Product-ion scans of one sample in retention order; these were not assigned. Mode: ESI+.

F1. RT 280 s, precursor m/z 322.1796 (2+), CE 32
Major [above 30% of base peak] | 243.643,300.185
Moderate [10-30%] | 70.065,86.097,166.114,222.657,244.144,300.686
Minor [below 10%] | 84.045,110.059,112.087,128.070,175.119,222.121,223.158,234.637,248.647,261.653,269.122,278.667,288.203,291.673

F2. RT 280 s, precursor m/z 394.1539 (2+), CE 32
Major [above 30% of base peak] | 74.060,110.072,120.066,130.065
Moderate [10-30%] | 87.056,88.039,102.055,159.093,253.093,320.629,368.123,482.165
Minor [below 10%] | 56.050,70.066,130.085,156.077,235.081,303.597,312.118,333.087,349.132,640.241

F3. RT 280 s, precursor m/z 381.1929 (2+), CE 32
Major [above 30% of base peak] | 70.029,72.081,84.044,87.055,88.040,129.102,349.678,372.192,372.686,417.243,546.293
Moderate [10-30%] | 84.081,86.096,143.082,145.062,171.077,188.104,201.121,216.100,226.118,240.135,304.158

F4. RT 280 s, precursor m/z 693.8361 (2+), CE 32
Major [above 30% of base peak] | 693.838
Moderate [10-30%] | 110.071,637.294
Minor [below 10%] | 101.071,129.102,157.097,167.090,183.150,185.092,195.088,211.145,216.100,266.163,276.155,295.140,470.242,620.310,637.793,684.834,685.326,961.440,1176.522

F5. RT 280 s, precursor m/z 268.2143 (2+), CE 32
Major [above 30% of base peak] | 194.021,240.026,258.038
Moderate [10-30%] | 81.070,84.081,99.081,112.113,136.063,176.010,193.017,212.031,259.208,259.704,268.214
Minor [below 10%] | 58.066,84.960,194.975,201.661,208.991,222.019,239.025,250.697

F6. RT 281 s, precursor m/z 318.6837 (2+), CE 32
Major [above 30% of base peak] | 227.089,318.684
Moderate [10-30%] | 72.081,84.044,86.096,110.072,115.036,130.050,136.932,202.875,218.871,220.072,246.153,259.116,269.157,295.683,296.183,302.798
Minor [below 10%] | 52.042,98.631,154.943,268.521

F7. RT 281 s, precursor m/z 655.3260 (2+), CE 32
Major [above 30% of base peak] | 105.066,110.071,129.102,216.098,655.329,691.823,692.315,764.135,764.392
Moderate [10-30%] | 101.071,133.061,181.059,187.144,231.099,240.135,461.549,461.884,651.325,692.814,764.644
Minor [below 10%] | 102.056,683.307

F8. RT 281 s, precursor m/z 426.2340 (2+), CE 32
Major [above 30% of base peak] | 70.065,72.081,84.045,84.081,86.097,101.071,102.056,110.072,129.102,136.077
Moderate [10-30%] | 60.044,74.060,88.040,105.067,142.863,181.064,195.088,240.136,302.801,355.157,373.917,655.456

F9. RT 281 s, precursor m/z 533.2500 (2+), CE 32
Major [above 30% of base peak] | 84.081,101.071,110.071,129.102,136.076,187.145,486.258,515.194,638.959
Moderate [10-30%] | 84.044,86.096,191.971,193.987,195.087,323.066,404.123,420.113,479.462,486.740,584.596,639.281,639.614

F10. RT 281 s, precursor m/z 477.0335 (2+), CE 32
Major [above 30% of base peak] | 72.081,84.044,84.081,86.096,110.072,129.102
Moderate [10-30%] | 70.066,101.071,102.054,130.050,136.076,147.076,185.092,187.143,201.124,273.118,337.151,426.664,435.165,458.152,467.170,657.281

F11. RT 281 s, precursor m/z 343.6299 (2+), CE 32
Major [above 30% of base peak] | 201.124
Moderate [10-30%] | 84.081,85.028,86.097,87.055,88.039,110.071,229.118
Minor [below 10%] | 129.103,130.065,141.102,159.092,183.112,188.070,202.126,253.093,263.077,282.595,283.600,302.795,305.599,321.119

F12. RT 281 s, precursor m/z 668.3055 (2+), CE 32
Major [above 30% of base peak] | 110.071,129.103,159.076,187.071,193.082,216.096,668.310
Moderate [10-30%] | 101.071,102.055,106.049,141.066,175.074,226.116,606.784,615.781,616.274,650.289,658.817,659.312,659.798,928.426,1143.522

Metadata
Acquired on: Thermo Q Exactive HF-X Orbitrap
Study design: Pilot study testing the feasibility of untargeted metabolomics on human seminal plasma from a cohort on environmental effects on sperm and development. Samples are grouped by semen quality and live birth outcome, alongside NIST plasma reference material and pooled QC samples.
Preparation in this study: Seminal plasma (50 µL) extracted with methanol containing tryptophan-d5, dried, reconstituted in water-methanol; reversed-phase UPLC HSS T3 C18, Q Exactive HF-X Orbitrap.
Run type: pooled QC
Run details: chromatography: Reversed phase; Acquity UPLC HSS T3 C18 (100 x 2.1mm, 1.8um); material: Seminal plasma
Study: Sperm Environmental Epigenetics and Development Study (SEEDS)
